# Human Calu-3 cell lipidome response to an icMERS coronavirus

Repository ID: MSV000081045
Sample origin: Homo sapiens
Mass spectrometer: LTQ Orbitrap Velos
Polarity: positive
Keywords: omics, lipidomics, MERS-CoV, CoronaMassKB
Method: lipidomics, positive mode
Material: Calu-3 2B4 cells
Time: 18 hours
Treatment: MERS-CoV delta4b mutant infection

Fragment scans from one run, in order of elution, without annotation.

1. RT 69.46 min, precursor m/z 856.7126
184.0135 : 100, 537.6125 : 4, 798.8796 : 3, 837.9557 : 4, 838.9413 : 14, 839.8887 : 7

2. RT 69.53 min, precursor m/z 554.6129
296.3314 : 33, 297.3348 : 43, 298.3383 : 4, 300.3261 : 4, 301.3293 : 5, 535.6011 : 25, 536.6042 : 6, 554.6145 : 100

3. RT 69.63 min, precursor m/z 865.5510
339.9818 : 16, 473.5438 : 65, 491.4905 : 100, 806.7625 : 3, 847.9052 : 7, 848.5932 : 8

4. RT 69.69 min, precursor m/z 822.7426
521.5919 : 21, 522.5817 : 64, 523.5693 : 67, 524.5665 : 14, 525.5743 : 14, 547.5963 : 10, 548.5623 : 36, 549.6202 : 65, 550.6155 : 92, 551.5973 : 100, 575.6212 : 12, 576.6304 : 47, 577.6166 : 66, 578.6028 : 12, 579.6248 : 14, 604.6424 : 9, 605.6436 : 13, 805.7958 : 45

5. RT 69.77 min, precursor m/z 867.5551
264.2242 : 8, 339.9980 : 22, 340.9634 : 9, 342.0798 : 11, 491.5021 : 90, 492.6862 : 84, 585.6104 : 11, 610.7280 : 11, 611.6735 : 8, 642.8018 : 8, 745.8037 : 9, 782.6063 : 74, 806.8946 : 12, 807.7912 : 52, 808.7295 : 67, 809.7764 : 57, 823.8173 : 13, 826.0397 : 8, 837.3599 : 11, 849.0323 : 65, 849.9347 : 100, 850.8036 : 21

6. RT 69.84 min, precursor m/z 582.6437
563.8541 : 100, 564.8875 : 5

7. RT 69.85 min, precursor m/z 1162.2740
580.8418 : 62, 581.7333 : 100, 582.6517 : 42

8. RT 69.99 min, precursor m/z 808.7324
495.5303 : 6, 509.5594 : 53, 521.5635 : 11, 523.5527 : 64, 535.5664 : 90, 537.5725 : 57, 549.5745 : 64, 551.5815 : 7, 563.5609 : 100, 577.5881 : 15, 591.6190 : 5, 791.8154 : 16

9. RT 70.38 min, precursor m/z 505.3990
151.0623 : 5, 193.1541 : 4, 223.2221 : 4, 227.2071 : 4, 253.2797 : 4, 283.3343 : 4, 407.4511 : 6, 421.5088 : 4, 435.3973 : 4, 445.2633 : 12, 447.4014 : 16, 449.4664 : 5, 459.4534 : 4, 461.4920 : 5, 463.4848 : 4, 469.4373 : 12, 475.4121 : 4, 477.5344 : 6, 487.4529 : 100, 488.4123 : 16, 489.5862 : 3, 497.1036 : 36

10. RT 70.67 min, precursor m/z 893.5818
277.2422 : 4, 305.3578 : 3, 339.9651 : 16, 403.4273 : 4, 501.5379 : 98, 518.7815 : 9, 519.5731 : 100, 600.7008 : 3, 610.6580 : 3, 622.6057 : 3, 636.5432 : 11, 637.6097 : 7, 833.8345 : 7, 835.7766 : 31, 837.9838 : 3, 875.0518 : 10, 875.9189 : 25, 876.6988 : 9

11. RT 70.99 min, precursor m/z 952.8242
293.2362 : 3, 311.2712 : 6, 312.2763 : 3, 315.3064 : 4, 339.3729 : 4, 577.6584 : 4, 603.6534 : 35, 605.6926 : 40, 606.6783 : 80, 607.6669 : 34, 649.6336 : 4, 650.6652 : 11, 651.6478 : 10, 652.6827 : 12, 653.6715 : 60, 679.7429 : 4, 917.8925 : 6, 934.8972 : 23, 935.9185 : 100

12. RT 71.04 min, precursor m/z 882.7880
95.0856 : 4, 179.0354 : 9, 184.0732 : 100, 185.0778 : 4, 265.2511 : 5, 577.5184 : 47, 578.5225 : 19, 599.4995 : 43, 600.5036 : 23, 603.5353 : 20, 604.5390 : 11, 625.5150 : 22, 626.5192 : 11

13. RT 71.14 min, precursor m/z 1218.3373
609.0278 : 91, 609.7202 : 100, 610.5065 : 32

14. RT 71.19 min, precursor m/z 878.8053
577.4473 : 11, 578.1854 : 72, 578.8337 : 100, 579.4831 : 60, 580.4081 : 5, 603.9712 : 40, 604.7498 : 73, 605.5336 : 35, 606.5364 : 7, 860.9885 : 18, 861.8884 : 10

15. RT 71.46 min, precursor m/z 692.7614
325.2161 : 5, 674.6068 : 11, 675.7199 : 100

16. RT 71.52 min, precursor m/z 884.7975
240.2206 : 4, 241.2542 : 6, 535.6615 : 10, 537.6550 : 54, 538.5718 : 26, 539.5823 : 16, 563.5859 : 7, 599.6204 : 8, 600.6357 : 13, 601.5625 : 22, 602.7253 : 4, 610.9949 : 5, 611.7161 : 18, 613.6649 : 4, 625.6019 : 18, 626.5557 : 37, 627.5707 : 59, 628.6495 : 4, 629.6507 : 3, 866.0787 : 8, 866.9424 : 19, 867.8195 : 100

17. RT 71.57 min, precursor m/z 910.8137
563.6163 : 59, 564.6071 : 4, 565.6009 : 4, 611.6185 : 24, 625.5919 : 4, 627.6390 : 4, 637.6075 : 5, 651.6373 : 8, 653.6515 : 7, 893.8558 : 100

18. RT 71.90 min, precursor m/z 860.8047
114.1242 : 9, 176.9534 : 9, 180.7876 : 11, 184.0733 : 100, 185.0764 : 19, 267.2683 : 96, 323.3311 : 33, 410.3472 : 9, 465.1573 : 8, 485.8847 : 9, 515.2169 : 9, 527.3971 : 9, 576.5172 : 7, 580.5441 : 15, 581.5446 : 14, 590.6686 : 9, 603.5338 : 11, 634.7089 : 10, 842.9067 : 21, 843.3059 : 9

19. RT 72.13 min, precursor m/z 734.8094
356.3839 : 4, 370.3538 : 6, 716.1298 : 5, 717.1236 : 27, 717.8403 : 100

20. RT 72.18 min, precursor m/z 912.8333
124.1182 : 2, 141.9644 : 2, 184.0741 : 3, 250.2485 : 2, 293.7424 : 2, 324.8504 : 2, 352.4139 : 2, 376.1087 : 2, 417.2589 : 2, 423.3118 : 2, 433.8789 : 2, 468.0223 : 2, 489.5159 : 2, 491.7807 : 2, 629.5241 : 2, 658.1879 : 2, 677.1394 : 2, 693.4464 : 2, 709.2634 : 2, 856.0438 : 2, 894.9413 : 3, 912.8380 : 100

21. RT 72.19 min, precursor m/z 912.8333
537.7379 : 4, 563.6262 : 33, 565.6422 : 21, 566.6780 : 13, 567.6450 : 9, 611.7163 : 5, 613.6189 : 15, 626.5894 : 7, 627.6041 : 12, 629.6432 : 3, 639.6900 : 8, 653.6934 : 7, 655.6886 : 7, 894.2213 : 4, 895.8588 : 100

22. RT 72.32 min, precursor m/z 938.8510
591.6680 : 73, 611.6555 : 6, 639.6965 : 23, 651.6868 : 9, 653.6686 : 3, 921.9123 : 100

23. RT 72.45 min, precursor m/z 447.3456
85.0607 : 25, 99.0477 : 22, 141.0822 : 92, 148.9482 : 8, 289.1824 : 100, 307.1985 : 39, 429.4510 : 5, 431.1429 : 3

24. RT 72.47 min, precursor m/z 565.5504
127.0055 : 27, 141.0863 : 28, 155.0873 : 27, 169.0669 : 32, 183.1021 : 37, 225.2768 : 27, 239.1721 : 24, 253.3072 : 30, 263.3021 : 24, 281.1748 : 80, 282.2347 : 54, 289.2603 : 35, 290.3127 : 40, 291.2999 : 36, 297.2278 : 29, 307.2445 : 57, 308.2716 : 94, 309.3828 : 100, 323.3611 : 22, 324.3457 : 21, 547.5408 : 63, 548.4697 : 23

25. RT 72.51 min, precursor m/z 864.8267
451.4272 : 10, 479.5361 : 12, 537.5562 : 14, 562.7444 : 9, 563.6039 : 46, 564.6337 : 54, 565.6328 : 100, 566.6646 : 11, 567.6840 : 16, 577.6100 : 61, 579.5831 : 30, 589.7343 : 10, 590.6673 : 40, 591.6414 : 97, 593.7490 : 20, 597.8195 : 9, 605.7253 : 27, 806.7165 : 9, 820.8063 : 13, 846.3444 : 14, 847.0447 : 65, 847.9604 : 50

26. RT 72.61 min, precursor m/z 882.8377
551.6182 : 4, 552.6382 : 13, 553.5942 : 10, 579.6629 : 28, 580.6914 : 96, 581.6487 : 100, 607.6865 : 12, 608.6906 : 41, 609.6672 : 52

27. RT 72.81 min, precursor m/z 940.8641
109.0638 : 6, 109.1006 : 12, 205.1464 : 8, 246.0028 : 7, 268.2382 : 7, 413.3420 : 7, 922.9891 : 11, 940.8599 : 100

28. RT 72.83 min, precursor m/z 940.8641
565.7135 : 4, 591.6467 : 20, 593.6378 : 39, 594.6998 : 9, 595.6848 : 5, 619.7564 : 3, 639.6857 : 11, 641.7193 : 7, 653.7142 : 7, 655.6779 : 4, 667.8068 : 6, 923.8964 : 100

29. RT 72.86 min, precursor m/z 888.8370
91.0747 : 89, 93.9566 : 75, 131.9304 : 76, 156.0181 : 79, 158.9081 : 89, 168.1543 : 70, 179.0438 : 81, 184.0724 : 100, 254.2470 : 76, 299.3558 : 95, 354.8031 : 82, 394.3437 : 74, 414.9647 : 78, 420.4826 : 83, 425.2826 : 72, 527.1046 : 74, 674.9882 : 97, 697.0256 : 68, 705.6473 : 81, 778.7226 : 75, 788.3553 : 75, 870.9321 : 93

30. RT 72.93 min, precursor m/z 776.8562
183.0786 : 4, 370.4144 : 7, 757.9191 : 5, 759.0613 : 23, 759.8955 : 100
